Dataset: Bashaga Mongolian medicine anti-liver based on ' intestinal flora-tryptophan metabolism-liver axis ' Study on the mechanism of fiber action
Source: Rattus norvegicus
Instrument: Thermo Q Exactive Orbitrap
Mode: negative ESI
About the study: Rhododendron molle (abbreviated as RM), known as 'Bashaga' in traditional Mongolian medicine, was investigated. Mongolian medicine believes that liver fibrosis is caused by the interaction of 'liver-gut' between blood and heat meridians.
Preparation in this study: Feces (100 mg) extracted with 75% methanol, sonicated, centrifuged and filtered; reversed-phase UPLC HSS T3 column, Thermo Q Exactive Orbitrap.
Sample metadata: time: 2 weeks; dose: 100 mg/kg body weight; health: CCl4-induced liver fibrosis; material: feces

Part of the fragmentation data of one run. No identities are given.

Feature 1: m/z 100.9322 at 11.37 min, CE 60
peak_list:
  99.924: 999
  100.924: 84
  100.932: 70
  100.959: 20

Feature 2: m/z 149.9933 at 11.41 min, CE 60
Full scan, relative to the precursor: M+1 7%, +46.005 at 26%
peak_list:
  53.206: 199
  57.165: 210
  61.987: 401
  81.848: 229
  92.537: 249
  95.466: 324
  118.899: 999
  123.933: 236

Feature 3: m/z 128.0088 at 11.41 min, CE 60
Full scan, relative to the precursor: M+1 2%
peak_list:
  54.182: 742
  67.743: 804
  99.925: 999
  101.660: 931
  114.940: 772

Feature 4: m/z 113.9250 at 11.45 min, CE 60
peak_list:
  97.930: 999
  113.925: 179

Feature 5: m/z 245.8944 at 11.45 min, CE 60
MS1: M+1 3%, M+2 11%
peak_list:
  61.987: 999
  62.188: 28
  62.316: 26
  72.889: 25
  225.936: 29

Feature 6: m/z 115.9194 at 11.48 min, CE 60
peak_list:
  99.924: 999
  100.924: 85
  115.919: 104

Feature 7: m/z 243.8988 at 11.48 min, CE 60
peak_list:
  61.987: 999
  99.924: 39

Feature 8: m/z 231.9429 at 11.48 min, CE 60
peak_list:
  61.987: 999

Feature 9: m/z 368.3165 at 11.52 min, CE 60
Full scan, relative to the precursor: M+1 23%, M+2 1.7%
peak_list:
  61.987: 999
  81.030: 249
  130.086: 848
  175.174: 203

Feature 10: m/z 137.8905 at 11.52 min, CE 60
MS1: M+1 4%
peak_list:
  58.913: 46
  65.038: 70
  93.033: 407
  99.925: 999
  100.925: 486
  101.923: 121
  137.891: 122

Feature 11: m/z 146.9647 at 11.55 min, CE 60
peak_list:
  61.987: 999

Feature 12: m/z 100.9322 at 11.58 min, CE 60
peak_list:
  99.924: 999
  100.924: 81
  100.932: 81
  100.959: 31

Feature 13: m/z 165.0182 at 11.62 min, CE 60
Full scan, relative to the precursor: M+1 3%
peak_list:
  51.880: 382
  64.824: 483
  66.008: 999
  110.379: 481
  122.270: 475
  123.518: 430
  146.420: 506
  154.875: 508

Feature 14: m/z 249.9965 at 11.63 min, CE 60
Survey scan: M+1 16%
peak_list:
  54.083: 159
  61.987: 999
  63.991: 167
  76.047: 199
  99.924: 212
  145.970: 197
  190.112: 184
  243.026: 164

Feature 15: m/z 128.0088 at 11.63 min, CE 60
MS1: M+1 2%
peak_list:
  77.097: 691
  99.924: 999
  117.033: 636
  128.008: 836

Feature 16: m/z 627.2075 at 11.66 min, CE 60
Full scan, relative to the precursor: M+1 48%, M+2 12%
peak_list:
  61.987: 76
  99.924: 999

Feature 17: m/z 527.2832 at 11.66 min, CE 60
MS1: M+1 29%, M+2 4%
peak_list:
  96.958: 101
  99.924: 264
  100.932: 247
  115.919: 999
  116.927: 78
  149.963: 57
  307.774: 51
  476.411: 64

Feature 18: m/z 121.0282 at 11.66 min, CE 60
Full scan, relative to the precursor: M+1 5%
peak_list:
  50.013: 100
  53.253: 70
  61.987: 999
  74.193: 104

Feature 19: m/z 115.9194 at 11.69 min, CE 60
peak_list:
  99.924: 999
  100.924: 71
  115.919: 117

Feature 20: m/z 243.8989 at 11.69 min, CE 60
peak_list:
  61.987: 999
  89.924: 26
  119.922: 28

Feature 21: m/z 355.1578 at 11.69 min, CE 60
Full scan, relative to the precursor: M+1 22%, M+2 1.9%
peak_list:
  61.987: 43
  99.924: 903
  100.925: 52
  100.932: 46
  115.919: 187
  116.927: 999
  117.927: 69

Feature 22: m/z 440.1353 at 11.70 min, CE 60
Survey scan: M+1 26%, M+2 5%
peak_list:
  61.987: 80
  99.924: 833
  100.932: 65
  115.919: 214
  116.927: 999
  117.927: 61

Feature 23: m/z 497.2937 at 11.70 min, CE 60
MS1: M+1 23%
peak_list:
  50.990: 75
  79.956: 531
  95.951: 167
  96.959: 999
  156.995: 81
  327.720: 88
  386.721: 74
  468.488: 80

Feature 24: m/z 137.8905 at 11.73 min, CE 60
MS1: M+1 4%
peak_list:
  79.102: 33
  93.033: 42
  99.924: 999
  100.924: 347
  101.923: 236
  107.917: 31
  137.890: 78

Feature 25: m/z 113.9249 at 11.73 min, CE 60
peak_list:
  97.930: 999
  113.925: 219

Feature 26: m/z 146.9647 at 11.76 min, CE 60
peak_list:
  61.987: 999

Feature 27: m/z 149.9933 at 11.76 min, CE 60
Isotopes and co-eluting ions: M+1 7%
peak_list:
  61.953: 185
  61.987: 196
  63.040: 199
  63.991: 384
  118.898: 999
  139.967: 194

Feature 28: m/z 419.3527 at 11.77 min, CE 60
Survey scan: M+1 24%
peak_list:
  79.064: 485
  151.136: 539
  159.095: 598
  230.985: 556
  308.145: 618
  419.352: 999

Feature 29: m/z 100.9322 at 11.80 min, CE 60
peak_list:
  83.930: 65
  100.932: 999

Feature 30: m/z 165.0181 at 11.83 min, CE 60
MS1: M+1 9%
peak_list:
  66.008: 999
  73.090: 250
  117.918: 323
  137.068: 236

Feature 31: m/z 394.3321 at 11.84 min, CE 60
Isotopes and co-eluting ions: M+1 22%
peak_list:
  92.341: 999
  92.346: 524
  114.931: 454
  132.331: 507
  213.687: 524
  216.126: 466
  235.331: 449
  304.946: 518
  308.461: 512
  337.435: 518

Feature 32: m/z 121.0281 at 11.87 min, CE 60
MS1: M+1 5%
peak_list:
  53.447: 87
  58.660: 90
  61.987: 999
  64.618: 100
  79.939: 100
  91.953: 107
  92.340: 155
  92.345: 149

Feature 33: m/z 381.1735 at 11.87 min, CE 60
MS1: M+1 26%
peak_list:
  99.924: 999
  100.924: 35
  100.932: 47
  115.919: 199
  116.927: 949
  117.927: 32
  210.248: 21

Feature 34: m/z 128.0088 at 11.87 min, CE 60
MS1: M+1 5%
peak_list:
  54.161: 462
  92.342: 701
  99.924: 999

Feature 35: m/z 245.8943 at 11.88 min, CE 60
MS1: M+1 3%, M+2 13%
peak_list:
  61.987: 999

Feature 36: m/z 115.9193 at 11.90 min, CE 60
peak_list:
  99.924: 999
  100.924: 69
  115.919: 109

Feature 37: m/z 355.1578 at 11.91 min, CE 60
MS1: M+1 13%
peak_list:
  61.987: 229
  67.075: 88
  99.924: 999
  115.919: 126
  116.927: 951
  146.929: 111
  183.830: 93
  192.122: 124
  209.031: 95

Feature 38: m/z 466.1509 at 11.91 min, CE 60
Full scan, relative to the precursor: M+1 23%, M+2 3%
peak_list:
  61.987: 84
  79.956: 35
  96.959: 604
  99.924: 805
  100.932: 33
  115.919: 214
  116.927: 999
  117.927: 30
  168.993: 25
  223.809: 26

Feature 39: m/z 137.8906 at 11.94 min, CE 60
peak_list:
  65.942: 36
  81.993: 46
  93.033: 167
  99.924: 999
  100.924: 311
  101.922: 92
  137.890: 151

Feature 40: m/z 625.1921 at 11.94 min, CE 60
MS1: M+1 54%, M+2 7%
peak_list:
  61.987: 67
  74.972: 45
  99.924: 999
  344.880: 66
  377.221: 47

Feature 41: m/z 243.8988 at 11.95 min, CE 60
peak_list:
  61.987: 999

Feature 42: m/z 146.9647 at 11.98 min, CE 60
peak_list:
  61.987: 999

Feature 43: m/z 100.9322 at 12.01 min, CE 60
peak_list:
  99.924: 999
  100.925: 87
  100.932: 90
  100.959: 22

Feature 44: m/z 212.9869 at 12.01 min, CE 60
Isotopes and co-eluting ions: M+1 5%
peak_list:
  61.340: 105
  61.987: 999
  64.936: 117
  80.344: 118
  84.779: 129
  92.344: 152
  99.924: 200
  117.777: 128
  121.177: 115
  154.342: 132

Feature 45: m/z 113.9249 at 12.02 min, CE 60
peak_list:
  97.930: 999
  113.925: 251

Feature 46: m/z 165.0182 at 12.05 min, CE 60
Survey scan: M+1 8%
peak_list:
  66.008: 999
  67.893: 395
  86.086: 428
  89.924: 954
  133.992: 496
  151.125: 424

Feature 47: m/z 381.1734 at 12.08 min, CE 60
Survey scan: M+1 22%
peak_list:
  57.903: 34
  64.932: 36
  91.987: 40
  99.924: 999
  100.925: 47
  100.932: 64
  115.919: 220
  116.927: 952
  194.204: 34
  278.083: 51

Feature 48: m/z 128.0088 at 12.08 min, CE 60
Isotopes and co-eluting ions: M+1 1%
peak_list:
  54.981: 790
  91.658: 880
  93.369: 979
  111.312: 999
  118.214: 953

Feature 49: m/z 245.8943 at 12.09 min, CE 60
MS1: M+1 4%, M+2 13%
peak_list:
  61.987: 999

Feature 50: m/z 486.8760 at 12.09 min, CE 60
peak_list:
  107.089: 832
  167.111: 999
  241.943: 904
  243.854: 900
  301.974: 936

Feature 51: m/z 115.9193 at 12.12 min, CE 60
peak_list:
  62.978: 39
  99.924: 999
  100.924: 94
  115.919: 103

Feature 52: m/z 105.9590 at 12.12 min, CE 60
peak_list:
  55.080: 27
  64.005: 29
  65.013: 54
  91.103: 25
  105.959: 999

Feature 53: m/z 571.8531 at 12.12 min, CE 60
peak_list:
  229.050: 916
  239.053: 962
  274.308: 999
  376.134: 917

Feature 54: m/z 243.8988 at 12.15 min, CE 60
peak_list:
  61.987: 999
  89.924: 23

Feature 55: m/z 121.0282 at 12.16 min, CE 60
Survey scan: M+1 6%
peak_list:
  61.987: 999
  65.997: 485
  73.908: 449
  91.049: 624

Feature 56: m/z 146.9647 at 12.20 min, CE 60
peak_list:
  61.987: 999

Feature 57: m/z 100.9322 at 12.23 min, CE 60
peak_list:
  99.924: 999
  100.924: 79
  100.932: 62
  100.959: 59

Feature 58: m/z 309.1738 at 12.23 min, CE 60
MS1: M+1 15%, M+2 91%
peak_list:
  79.956: 400
  95.951: 102
  96.959: 999
  225.089: 51
  259.938: 53
  273.169: 51

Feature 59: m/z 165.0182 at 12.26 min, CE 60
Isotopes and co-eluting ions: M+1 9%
peak_list:
  58.273: 137
  60.270: 153
  61.127: 154
  63.571: 160
  66.008: 999
  74.527: 165
  91.079: 187
  114.585: 171

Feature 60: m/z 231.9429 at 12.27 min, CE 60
peak_list:
  61.987: 999

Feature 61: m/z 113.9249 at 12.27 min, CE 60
peak_list:
  97.930: 999
  113.925: 236

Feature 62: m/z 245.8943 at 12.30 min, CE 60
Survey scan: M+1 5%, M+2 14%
peak_list:
  61.987: 999

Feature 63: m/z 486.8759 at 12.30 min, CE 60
peak_list:
  103.868: 950
  179.018: 845
  351.294: 891
  475.057: 999

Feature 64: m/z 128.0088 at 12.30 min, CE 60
peak_list:
  72.394: 825
  83.514: 841
  97.750: 999
  120.358: 963

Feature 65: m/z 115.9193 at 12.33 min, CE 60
peak_list:
  99.924: 999
  100.924: 93
  115.919: 139

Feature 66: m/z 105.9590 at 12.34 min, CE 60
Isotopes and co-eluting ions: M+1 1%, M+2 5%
peak_list:
  56.853: 14
  59.597: 12
  60.481: 15
  60.832: 13
  61.354: 13
  65.013: 72
  92.344: 88
  105.959: 999

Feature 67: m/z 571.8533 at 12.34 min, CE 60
peak_list:
  106.084: 843
  118.964: 999
  122.056: 938
  225.978: 884

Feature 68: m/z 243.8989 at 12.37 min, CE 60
peak_list:
  61.987: 999
  119.923: 23

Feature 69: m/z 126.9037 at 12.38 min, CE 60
peak_list:
  50.895: 29
  126.904: 999

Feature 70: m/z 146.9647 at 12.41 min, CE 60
peak_list:
  61.987: 999

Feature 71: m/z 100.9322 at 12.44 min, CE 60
peak_list:
  99.924: 999
  100.924: 79
  100.932: 59
  100.959: 82

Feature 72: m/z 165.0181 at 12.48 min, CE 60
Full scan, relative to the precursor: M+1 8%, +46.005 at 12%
peak_list:
  66.008: 999
  73.025: 176
  89.924: 188
  101.923: 182

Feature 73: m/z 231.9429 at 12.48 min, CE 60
peak_list:
  61.987: 999

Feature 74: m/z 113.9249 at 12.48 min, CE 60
peak_list:
  97.930: 999
  113.925: 223

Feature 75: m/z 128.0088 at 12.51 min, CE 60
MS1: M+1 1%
peak_list:
  52.323: 822
  55.658: 889
  97.669: 999

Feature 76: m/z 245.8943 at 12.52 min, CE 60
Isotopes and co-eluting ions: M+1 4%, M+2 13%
peak_list:
  61.987: 999
  91.920: 33

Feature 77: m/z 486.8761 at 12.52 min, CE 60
peak_list:
  75.536: 407
  79.396: 508
  92.343: 999
  111.622: 453
  182.629: 454
  208.241: 468
  220.336: 622
  240.349: 527
  408.233: 592
  473.646: 440

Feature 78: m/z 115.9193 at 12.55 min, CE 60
peak_list:
  99.924: 999
  100.924: 84
  115.919: 140

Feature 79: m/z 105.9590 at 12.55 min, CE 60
peak_list:
  53.971: 9
  65.013: 69
  79.051: 12
  105.959: 999

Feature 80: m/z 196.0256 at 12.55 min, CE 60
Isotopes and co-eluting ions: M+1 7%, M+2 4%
peak_list:
  65.013: 999
  65.997: 599
  90.897: 89
  99.109: 102
  103.919: 229

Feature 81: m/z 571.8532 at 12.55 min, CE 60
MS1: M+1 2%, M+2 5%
peak_list:
  86.879: 999
  96.102: 833
  317.686: 977
  521.253: 967

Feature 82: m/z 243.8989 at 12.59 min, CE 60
peak_list:
  61.987: 999
  89.924: 21

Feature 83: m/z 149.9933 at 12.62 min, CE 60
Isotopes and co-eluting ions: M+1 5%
peak_list:
  51.562: 793
  57.312: 819
  61.987: 909
  65.287: 816
  71.467: 783
  77.161: 820
  92.341: 853
  113.653: 815
  148.100: 999

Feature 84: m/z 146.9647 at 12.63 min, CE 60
peak_list:
  61.987: 999

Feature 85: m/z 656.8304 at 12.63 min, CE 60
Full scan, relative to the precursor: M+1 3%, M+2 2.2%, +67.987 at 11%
peak_list:
  210.767: 847
  311.792: 972
  336.966: 914
  397.393: 967
  470.261: 999

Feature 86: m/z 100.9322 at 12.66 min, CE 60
peak_list:
  99.924: 999
  100.925: 86
  100.932: 70
  100.960: 89

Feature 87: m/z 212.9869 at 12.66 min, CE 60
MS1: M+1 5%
peak_list:
  53.331: 118
  61.987: 999
  64.041: 156
  72.298: 141
  92.342: 264
  94.550: 171
  184.280: 171

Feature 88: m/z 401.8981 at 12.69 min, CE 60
peak_list:
  61.987: 999

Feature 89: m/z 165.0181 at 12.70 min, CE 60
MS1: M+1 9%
peak_list:
  61.987: 294
  66.008: 999
  89.924: 828
  122.916: 203

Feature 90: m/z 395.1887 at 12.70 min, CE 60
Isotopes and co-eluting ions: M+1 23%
peak_list:
  79.956: 188
  99.924: 927
  115.919: 175
  116.927: 999
  306.155: 162
  355.050: 169
  384.687: 174

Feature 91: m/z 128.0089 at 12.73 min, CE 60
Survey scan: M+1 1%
peak_list:
  58.089: 585
  74.963: 778
  76.963: 685
  113.066: 891
  121.142: 999
  122.031: 673

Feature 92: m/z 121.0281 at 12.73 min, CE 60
peak_list:
  56.413: 337
  60.229: 448
  65.997: 999
  85.628: 427
  89.809: 464
  92.341: 528
  92.441: 417
  101.118: 479
  112.284: 489

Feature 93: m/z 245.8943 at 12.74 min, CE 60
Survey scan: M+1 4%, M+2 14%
peak_list:
  61.987: 999

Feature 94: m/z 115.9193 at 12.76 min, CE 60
peak_list:
  99.924: 999
  100.924: 85
  115.919: 139

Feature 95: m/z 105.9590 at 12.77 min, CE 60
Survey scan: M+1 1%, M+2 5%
peak_list:
  55.905: 9
  64.005: 13
  65.013: 26
  73.027: 11
  74.057: 10
  79.007: 10
  94.885: 10
  105.959: 999

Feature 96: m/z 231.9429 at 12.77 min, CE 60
peak_list:
  61.987: 999

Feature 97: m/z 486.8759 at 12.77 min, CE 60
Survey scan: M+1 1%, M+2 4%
peak_list:
  80.963: 395
  89.943: 377
  92.340: 999
  92.345: 974
  112.505: 419
  115.600: 462
  258.503: 464
  298.500: 414

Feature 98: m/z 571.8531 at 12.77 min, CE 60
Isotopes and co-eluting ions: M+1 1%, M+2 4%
peak_list:
  127.860: 935
  130.013: 805
  172.846: 999
  175.176: 933
  260.087: 972

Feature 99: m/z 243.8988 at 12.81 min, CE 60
peak_list:
  61.987: 999

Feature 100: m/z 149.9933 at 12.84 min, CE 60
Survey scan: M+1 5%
peak_list:
  61.987: 684
  63.991: 630
  66.254: 579
  66.280: 555
  68.616: 595
  75.785: 535
  81.665: 525
  88.142: 581
  92.343: 999
  99.172: 544

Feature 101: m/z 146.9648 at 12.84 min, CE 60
peak_list:
  61.987: 999

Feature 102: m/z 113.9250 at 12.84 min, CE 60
peak_list:
  97.930: 999
  113.925: 236

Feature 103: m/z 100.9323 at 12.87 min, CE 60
peak_list:
  99.924: 999
  100.925: 93
  100.932: 79
  100.960: 59

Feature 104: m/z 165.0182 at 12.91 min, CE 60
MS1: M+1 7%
peak_list:
  51.901: 109
  63.669: 124
  66.008: 999
  69.870: 116
  110.072: 122
  114.754: 121
  118.706: 137
  130.348: 122
  139.352: 156
  159.507: 119

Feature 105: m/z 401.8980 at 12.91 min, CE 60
peak_list:
  61.987: 999

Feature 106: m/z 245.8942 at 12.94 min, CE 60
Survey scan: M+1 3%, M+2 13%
peak_list:
  61.987: 999
  91.920: 29

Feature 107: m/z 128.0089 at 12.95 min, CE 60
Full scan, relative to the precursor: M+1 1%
peak_list:
  61.907: 577
  99.924: 999
  108.932: 673
  128.009: 614

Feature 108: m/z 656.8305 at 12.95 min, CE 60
peak_list:
  92.343: 999
  100.225: 163
  104.406: 153
  127.011: 166
  643.243: 166

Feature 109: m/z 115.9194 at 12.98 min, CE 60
peak_list:
  99.924: 999
  100.924: 84
  115.919: 112

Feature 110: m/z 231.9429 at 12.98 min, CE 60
peak_list:
  61.987: 999

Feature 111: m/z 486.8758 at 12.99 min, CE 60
peak_list:
  92.339: 388
  92.345: 999
  118.394: 209
  128.528: 217
  141.848: 281
  145.708: 216
  195.584: 233
  315.366: 277
  317.496: 245
  471.888: 300
